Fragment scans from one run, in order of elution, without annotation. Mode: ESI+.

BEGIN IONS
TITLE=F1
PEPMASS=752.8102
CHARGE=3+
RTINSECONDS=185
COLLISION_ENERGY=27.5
177.1127 41
215.1666 12
231.2184 12
292.6615 15
299.4203 14
309.2799 100
310.2830 19
671.0946 17
818.5432 18
1202.5018 28
1862.1973 21
END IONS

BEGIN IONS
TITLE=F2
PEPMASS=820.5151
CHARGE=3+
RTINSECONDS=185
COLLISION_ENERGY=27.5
175.0964 5
177.1122 19
223.3687 5
239.1469 5
283.1754 7
309.2800 100
310.2831 23
327.2041 6
371.2296 7
419.2321 6
501.2109 7
606.6372 6
640.3685 8
1248.6957 8
1895.3744 10
END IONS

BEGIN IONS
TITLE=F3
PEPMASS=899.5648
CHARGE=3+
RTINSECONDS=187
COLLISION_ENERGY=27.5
283.1780 6
309.2796 100
309.3144 5
310.2825 16
327.2039 4
END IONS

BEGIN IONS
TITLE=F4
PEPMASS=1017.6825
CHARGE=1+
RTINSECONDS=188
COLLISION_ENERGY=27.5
86.0967 4
104.1073 29
184.0740 100
496.3415 16
522.3573 6
END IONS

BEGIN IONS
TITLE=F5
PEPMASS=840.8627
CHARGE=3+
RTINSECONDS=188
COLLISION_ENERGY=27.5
175.0967 4
177.1125 16
184.0732 4
239.1504 5
283.1765 6
287.1490 4
309.2795 100
310.2824 12
327.2032 5
371.2299 5
496.3441 8
END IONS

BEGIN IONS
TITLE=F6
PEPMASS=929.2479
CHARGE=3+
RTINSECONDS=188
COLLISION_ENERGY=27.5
219.6598 4
239.1492 4
281.0997 4
283.1767 4
309.2798 100
310.2825 21
327.2026 5
363.5695 4
365.4305 4
485.8061 5
616.0466 5
859.5297 5
1331.8644 7
1400.1860 6
2754.1155 6
END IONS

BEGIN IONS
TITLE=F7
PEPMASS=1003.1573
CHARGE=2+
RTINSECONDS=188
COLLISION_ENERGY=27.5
182.6847 24
184.0735 100
191.5684 27
309.2792 80
310.2805 42
478.3333 64
505.2319 37
506.2944 37
794.6149 42
862.5704 52
980.9712 47
END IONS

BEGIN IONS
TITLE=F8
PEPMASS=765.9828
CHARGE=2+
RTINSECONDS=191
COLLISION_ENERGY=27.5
112.3740 45
113.0581 40
119.5163 46
125.9428 47
158.0423 42
200.7310 48
270.0113 43
459.2502 61
518.3215 100
732.0085 56
1045.2474 50
END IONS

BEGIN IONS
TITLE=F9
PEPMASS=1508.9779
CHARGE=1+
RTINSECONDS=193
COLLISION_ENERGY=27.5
104.1073 100
112.9875 7
130.4342 7
141.9086 8
209.0550 8
350.3253 8
459.2487 76
476.9767 9
518.3237 85
END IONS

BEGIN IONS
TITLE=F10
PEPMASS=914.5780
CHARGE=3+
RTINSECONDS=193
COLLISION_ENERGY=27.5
239.1509 7
283.1754 10
307.2661 4
309.2797 100
310.2842 15
322.6537 4
328.2041 4
333.9152 5
391.3150 5
668.4758 6
675.6330 5
699.2657 5
769.4557 6
998.4163 5
1467.4614 7
1480.9458 6
1838.1237 6
END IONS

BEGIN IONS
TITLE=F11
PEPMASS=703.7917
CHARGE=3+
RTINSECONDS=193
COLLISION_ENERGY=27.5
177.1123 18
224.7857 6
245.3044 5
279.8694 5
283.2638 7
305.9222 11
309.2793 100
310.2845 13
446.7527 7
1050.0890 9
END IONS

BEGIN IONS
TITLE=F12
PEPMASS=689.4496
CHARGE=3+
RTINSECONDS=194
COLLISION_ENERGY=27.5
155.0698 6
157.3849 7
177.1125 17
188.0781 6
283.2641 20
309.2798 100
310.2819 20
1643.3584 15
END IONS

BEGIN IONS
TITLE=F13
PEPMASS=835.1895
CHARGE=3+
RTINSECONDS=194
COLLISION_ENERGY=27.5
177.1121 12
195.0043 5
211.0229 6
277.1018 7
283.2614 9
309.2798 100
310.2843 21
383.2832 8
514.2089 8
607.6743 8
628.8704 8
636.7686 8
969.4750 8
1108.6410 8
1199.3566 9
1589.8875 11
2054.3257 12
END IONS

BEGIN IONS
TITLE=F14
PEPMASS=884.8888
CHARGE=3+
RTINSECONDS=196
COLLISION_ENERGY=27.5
261.5135 5
265.1711 4
289.1012 5
309.2797 100
310.2836 18
311.7493 4
510.1991 7
514.5923 5
637.4191 6
662.0233 5
820.5620 6
936.3533 6
1014.0445 6
1098.1593 7
END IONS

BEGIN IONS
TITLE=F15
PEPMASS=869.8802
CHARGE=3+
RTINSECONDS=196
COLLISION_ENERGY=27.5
221.1393 4
239.1502 5
243.1229 4
283.1761 5
307.2634 4
309.2798 100
310.2832 13
327.2021 7
1858.8641 5
2055.3262 5
END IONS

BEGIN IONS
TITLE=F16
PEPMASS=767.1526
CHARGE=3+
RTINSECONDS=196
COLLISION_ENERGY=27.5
176.4881 9
177.1119 10
183.5965 9
234.8224 10
248.1456 10
292.7564 10
309.2803 100
310.2815 13
499.0540 12
524.4044 16
END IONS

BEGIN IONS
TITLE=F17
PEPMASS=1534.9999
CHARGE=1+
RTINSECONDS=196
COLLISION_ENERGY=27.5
116.8635 43
164.1007 43
175.0599 41
188.6020 48
217.1222 49
266.5825 38
459.2494 100
485.2653 95
518.3240 57
544.3391 76
558.2896 56
873.8934 54
END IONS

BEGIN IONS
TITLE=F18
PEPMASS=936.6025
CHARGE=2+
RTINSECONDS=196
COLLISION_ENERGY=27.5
131.0695 8
133.0865 65
134.0890 9
136.7629 8
153.4554 9
162.6409 8
163.5521 8
177.1126 17
283.1776 11
309.2792 100
648.5901 13
1103.3779 15
END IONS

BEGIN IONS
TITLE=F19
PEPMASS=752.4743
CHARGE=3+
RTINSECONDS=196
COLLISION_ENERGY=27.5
166.8329 11
172.1221 12
177.1126 22
177.1674 14
191.0336 12
195.2452 12
205.6199 13
309.2796 100
310.2819 17
474.7445 17
580.5499 18
677.9722 17
925.4744 19
1274.0803 19
END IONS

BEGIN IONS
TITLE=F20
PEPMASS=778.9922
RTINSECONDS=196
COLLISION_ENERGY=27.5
55.0667 19
59.0219 17
78.9270 21
89.0602 41
91.9512 100
100.1152 21
281.0205 27
424.6555 24
579.6354 24
END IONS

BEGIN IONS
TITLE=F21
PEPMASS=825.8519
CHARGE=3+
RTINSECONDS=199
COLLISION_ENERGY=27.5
177.1126 16
195.9244 6
202.8863 5
307.2646 12
309.2794 100
371.2272 8
513.7505 8
513.9750 8
835.8373 9
1270.8137 10
1980.7357 10
1989.4808 11
END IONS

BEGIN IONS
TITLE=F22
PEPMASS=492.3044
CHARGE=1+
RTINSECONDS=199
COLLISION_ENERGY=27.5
91.9485 56
91.9544 52
134.9203 22
146.9826 64
179.0734 22
206.9317 24
233.7367 26
346.3341 36
492.3099 100
END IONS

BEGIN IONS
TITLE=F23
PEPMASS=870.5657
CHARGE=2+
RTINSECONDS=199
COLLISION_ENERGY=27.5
131.0706 5
133.0864 63
155.0709 6
175.0968 6
177.1127 19
239.1495 4
283.1771 6
309.2794 100
310.2836 11
371.2286 6
419.2300 5
551.3093 5
1245.6173 5
1685.3060 5
END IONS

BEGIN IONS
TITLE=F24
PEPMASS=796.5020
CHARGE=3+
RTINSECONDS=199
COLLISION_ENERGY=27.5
177.1123 18
195.1227 7
239.1495 9
283.1737 7
286.2433 6
287.1505 8
309.2798 100
310.2823 10
462.7549 6
830.7256 8
1074.0085 8
1122.5747 9
END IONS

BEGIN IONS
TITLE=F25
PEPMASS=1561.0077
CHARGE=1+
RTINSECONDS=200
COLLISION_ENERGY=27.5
425.7707 35
485.2676 99
518.3246 33
544.3447 100
558.6187 38
665.1279 38
859.5424 38
912.4709 41
END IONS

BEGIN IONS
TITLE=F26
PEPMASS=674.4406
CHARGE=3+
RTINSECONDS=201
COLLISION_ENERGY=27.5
177.1124 17
184.0739 9
283.2643 6
309.2797 100
310.2840 10
1129.3466 4
1754.5037 5
END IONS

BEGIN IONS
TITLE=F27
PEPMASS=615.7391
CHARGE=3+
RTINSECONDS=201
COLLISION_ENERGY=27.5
133.0859 48
140.3533 24
171.6882 27
175.0185 34
283.2640 50
309.2787 100
418.6362 44
424.6480 41
618.0919 44
1103.1881 56
1612.5627 65
END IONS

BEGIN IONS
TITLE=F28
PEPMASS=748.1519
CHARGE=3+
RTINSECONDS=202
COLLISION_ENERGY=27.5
175.0963 5
177.1128 17
309.2795 100
309.3152 6
310.2822 19
485.2589 4
544.3412 5
END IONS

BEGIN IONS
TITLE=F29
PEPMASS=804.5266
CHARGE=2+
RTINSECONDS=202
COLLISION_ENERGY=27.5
124.2549 4
131.0703 5
133.0863 100
137.0596 6
155.0701 7
176.8683 6
177.1128 30
189.3456 6
201.7130 5
221.1386 9
229.4518 6
231.9714 5
243.7139 6
283.1733 7
301.3661 6
309.2793 84
327.2028 8
375.2044 8
639.1479 9
1241.6013 9
END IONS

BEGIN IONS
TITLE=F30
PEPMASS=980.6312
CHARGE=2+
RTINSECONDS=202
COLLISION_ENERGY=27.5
177.1122 15
285.1815 5
309.2796 100
310.2843 19
354.6001 4
778.5632 6
1063.0179 6
1701.2455 6
END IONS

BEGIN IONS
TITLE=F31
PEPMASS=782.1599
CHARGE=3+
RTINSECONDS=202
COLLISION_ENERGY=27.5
177.1125 21
184.0742 8
191.4748 8
208.6578 8
217.8131 8
228.4365 7
233.5941 6
247.3089 8
261.1574 8
270.9257 9
309.2798 100
310.2829 12
343.9456 7
352.8723 9
498.2624 8
1286.5499 11
1314.5997 11
END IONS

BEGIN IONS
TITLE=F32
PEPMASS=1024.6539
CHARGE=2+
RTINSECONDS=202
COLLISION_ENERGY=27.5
153.0127 8
184.0735 11
309.2804 100
485.2657 20
496.3398 15
965.6639 13
1808.0394 17
END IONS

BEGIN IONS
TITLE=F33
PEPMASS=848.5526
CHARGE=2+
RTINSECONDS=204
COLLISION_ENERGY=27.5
131.0706 7
133.0863 70
137.0601 5
155.0708 4
177.1128 25
283.1774 5
309.2794 100
309.3141 5
310.2847 7
331.1765 5
419.2288 5
END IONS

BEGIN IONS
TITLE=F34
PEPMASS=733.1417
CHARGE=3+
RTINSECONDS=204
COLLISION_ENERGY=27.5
177.1130 15
309.2794 100
310.2827 15
END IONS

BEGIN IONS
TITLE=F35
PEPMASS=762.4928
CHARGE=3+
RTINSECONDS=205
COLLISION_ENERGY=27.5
177.1123 12
184.4252 5
207.2630 5
208.8430 5
245.2890 6
254.9874 5
309.2796 100
310.2835 21
336.2832 7
370.0466 6
500.9226 7
END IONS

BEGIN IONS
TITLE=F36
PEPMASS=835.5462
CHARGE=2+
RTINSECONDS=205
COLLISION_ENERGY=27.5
131.0708 7
133.0858 32
147.4850 6
152.4989 6
154.4902 6
177.1142 8
178.2989 7
201.7188 9
213.8960 9
238.3922 9
283.2640 100
309.2788 23
462.6989 10
522.3111 11
772.5249 12
819.5377 11
1016.9625 12
END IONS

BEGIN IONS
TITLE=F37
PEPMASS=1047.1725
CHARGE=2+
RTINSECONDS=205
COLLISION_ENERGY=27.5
181.3492 10
195.4916 13
309.2791 100
808.8456 17
END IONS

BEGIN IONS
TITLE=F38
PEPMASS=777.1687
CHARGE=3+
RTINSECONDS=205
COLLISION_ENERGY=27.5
166.3097 8
177.1126 19
177.7798 8
183.7686 9
186.2085 9
211.2728 11
230.3869 9
230.4135 9
280.1810 10
309.2793 100
310.2837 14
441.2574 12
443.9960 11
480.7778 15
489.1645 13
1191.9634 15
1693.8783 17
2206.6196 18
END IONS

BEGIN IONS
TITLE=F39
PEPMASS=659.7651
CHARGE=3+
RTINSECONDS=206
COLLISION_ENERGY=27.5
177.1129 15
283.2640 6
309.2795 100
310.2825 17
END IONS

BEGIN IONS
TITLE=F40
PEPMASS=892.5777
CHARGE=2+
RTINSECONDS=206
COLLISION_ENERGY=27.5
133.0863 39
177.1127 12
309.2794 100
310.2833 5
END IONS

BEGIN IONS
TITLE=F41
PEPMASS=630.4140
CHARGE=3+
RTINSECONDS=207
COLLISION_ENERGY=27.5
133.0863 43
155.0707 9
155.0844 6
177.1126 16
239.1499 8
277.9838 8
283.2643 24
309.2798 100
310.2842 13
624.0718 11
1221.4448 12
END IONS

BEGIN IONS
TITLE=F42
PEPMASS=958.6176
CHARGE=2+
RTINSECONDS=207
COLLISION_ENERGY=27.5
133.0863 29
177.1123 10
309.2794 100
310.2827 12
END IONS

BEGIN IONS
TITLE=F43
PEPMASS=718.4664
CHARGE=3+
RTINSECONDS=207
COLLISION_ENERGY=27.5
177.1125 11
309.2797 100
310.2829 21
327.2048 4
2027.4778 4
END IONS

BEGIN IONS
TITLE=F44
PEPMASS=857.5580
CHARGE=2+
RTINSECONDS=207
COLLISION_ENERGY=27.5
122.6080 5
131.3605 5
133.0858 28
163.6456 7
165.6915 7
217.3191 7
283.2640 100
381.9756 8
440.0367 8
554.2029 8
949.7534 10
1294.5918 10
1422.7672 10
1446.6270 10
END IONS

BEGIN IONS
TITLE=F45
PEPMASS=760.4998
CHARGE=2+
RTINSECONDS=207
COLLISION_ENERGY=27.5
111.0450 9
113.0600 6
133.0863 100
137.0611 6
153.2969 5
175.0966 6
177.1126 27
184.0735 7
195.4699 5
239.1496 7
257.5692 5
283.1744 6
309.2797 45
433.9867 6
749.8379 5
END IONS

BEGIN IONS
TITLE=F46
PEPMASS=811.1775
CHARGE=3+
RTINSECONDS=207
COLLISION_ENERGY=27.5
205.2648 23
278.7050 31
309.2799 100
399.5343 34
464.0360 44
573.2086 37
760.1834 40
1049.1332 39
END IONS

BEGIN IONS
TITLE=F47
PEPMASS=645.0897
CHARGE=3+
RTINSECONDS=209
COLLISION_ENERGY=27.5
133.0863 39
177.1124 18
283.2646 5
309.2796 100
310.2827 19
639.0471 4
705.5323 4
END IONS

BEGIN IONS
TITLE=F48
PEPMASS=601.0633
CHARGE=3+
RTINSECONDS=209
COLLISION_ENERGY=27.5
128.6960 56
194.1491 65
207.3114 66
243.3512 73
260.6315 86
280.7993 78
287.2622 85
309.2798 95
411.7919 80
634.7964 100
END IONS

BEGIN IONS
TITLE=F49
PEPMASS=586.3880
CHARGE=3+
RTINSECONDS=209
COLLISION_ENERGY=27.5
134.6548 44
212.4027 63
241.1703 71
386.6390 85
459.2510 80
482.5649 77
673.1279 76
831.7171 99
1571.0903 100
END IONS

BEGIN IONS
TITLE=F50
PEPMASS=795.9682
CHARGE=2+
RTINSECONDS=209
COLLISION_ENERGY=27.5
111.0439 7
113.0592 5
131.0704 12
133.0863 100
137.0598 6
146.3986 4
155.0703 9
177.1122 33
188.4981 6
194.3008 5
195.7477 5
235.3177 6
239.1500 6
258.3581 6
309.2791 96
509.6953 9
END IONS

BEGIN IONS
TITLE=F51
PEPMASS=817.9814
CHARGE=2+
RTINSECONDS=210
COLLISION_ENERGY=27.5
131.0706 9
133.0862 99
137.0600 7
149.9735 4
173.0807 5
175.0966 4
177.1125 33
184.7921 4
233.1852 4
239.1499 4
258.3314 5
309.2794 100
371.2316 8
417.2820 6
END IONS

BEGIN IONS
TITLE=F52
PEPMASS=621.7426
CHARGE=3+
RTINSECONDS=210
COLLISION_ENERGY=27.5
132.3416 32
134.1684 32
136.6718 34
151.1183 39
153.5592 47
169.0701 36
184.0735 100
220.7654 48
251.0968 50
257.8629 57
283.2626 53
517.2812 61
631.8578 64
997.6088 65
END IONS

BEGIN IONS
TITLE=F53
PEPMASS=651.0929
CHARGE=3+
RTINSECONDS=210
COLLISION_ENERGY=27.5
166.5915 30
170.8037 32
184.0745 46
194.8906 34
230.8460 41
277.4656 42
279.3875 42
283.2635 100
295.7003 39
312.1111 42
521.0782 48
525.4786 56
END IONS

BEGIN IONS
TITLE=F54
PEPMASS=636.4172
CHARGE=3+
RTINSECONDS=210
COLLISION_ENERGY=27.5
135.8540 12
148.3074 11
160.2510 12
164.3604 12
176.4030 14
184.0737 100
265.6659 18
400.1852 22
605.4502 20
951.3985 21
1298.8855 23
1403.2830 22
1651.9458 22
END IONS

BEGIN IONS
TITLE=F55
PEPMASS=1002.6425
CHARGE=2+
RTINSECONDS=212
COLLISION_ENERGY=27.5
177.1124 11
270.9279 10
309.2797 100
321.6406 11
419.4158 10
452.9320 11
502.8636 11
1089.5504 15
END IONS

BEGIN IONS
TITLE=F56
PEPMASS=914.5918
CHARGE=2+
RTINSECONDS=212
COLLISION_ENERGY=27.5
133.0863 31
177.1127 10
309.2795 100
310.2830 20
END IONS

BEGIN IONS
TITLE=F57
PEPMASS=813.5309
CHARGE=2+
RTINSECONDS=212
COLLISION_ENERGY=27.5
133.0858 20
189.2425 7
212.7200 7
283.2633 100
284.2666 8
315.6178 9
338.1258 7
511.6198 10
757.5927 12
1132.3427 10
1297.4574 10
END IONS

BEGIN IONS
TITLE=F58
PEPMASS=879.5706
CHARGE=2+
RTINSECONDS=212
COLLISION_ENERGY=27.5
133.0859 29
137.7851 12
155.1555 16
179.2276 15
191.6373 18
227.9024 15
283.2645 100
541.6481 20
762.6570 22
END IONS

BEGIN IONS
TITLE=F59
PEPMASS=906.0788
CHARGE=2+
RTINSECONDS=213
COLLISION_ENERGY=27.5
133.0859 35
144.4710 7
190.2368 7
288.4329 8
309.2798 100
484.6246 11
541.9256 10
855.6759 10
END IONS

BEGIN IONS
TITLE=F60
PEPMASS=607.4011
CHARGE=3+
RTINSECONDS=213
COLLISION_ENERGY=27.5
148.6590 45
154.7680 42
155.6457 47
192.6539 66
211.5840 56
222.8388 56
232.5374 51
585.4095 79
684.7346 81
1161.7671 100
END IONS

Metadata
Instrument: Thermo Q Exactive Orbitrap
Study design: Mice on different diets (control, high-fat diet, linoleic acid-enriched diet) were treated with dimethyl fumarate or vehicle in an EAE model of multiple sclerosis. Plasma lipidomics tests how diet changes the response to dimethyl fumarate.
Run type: pooled QC
Run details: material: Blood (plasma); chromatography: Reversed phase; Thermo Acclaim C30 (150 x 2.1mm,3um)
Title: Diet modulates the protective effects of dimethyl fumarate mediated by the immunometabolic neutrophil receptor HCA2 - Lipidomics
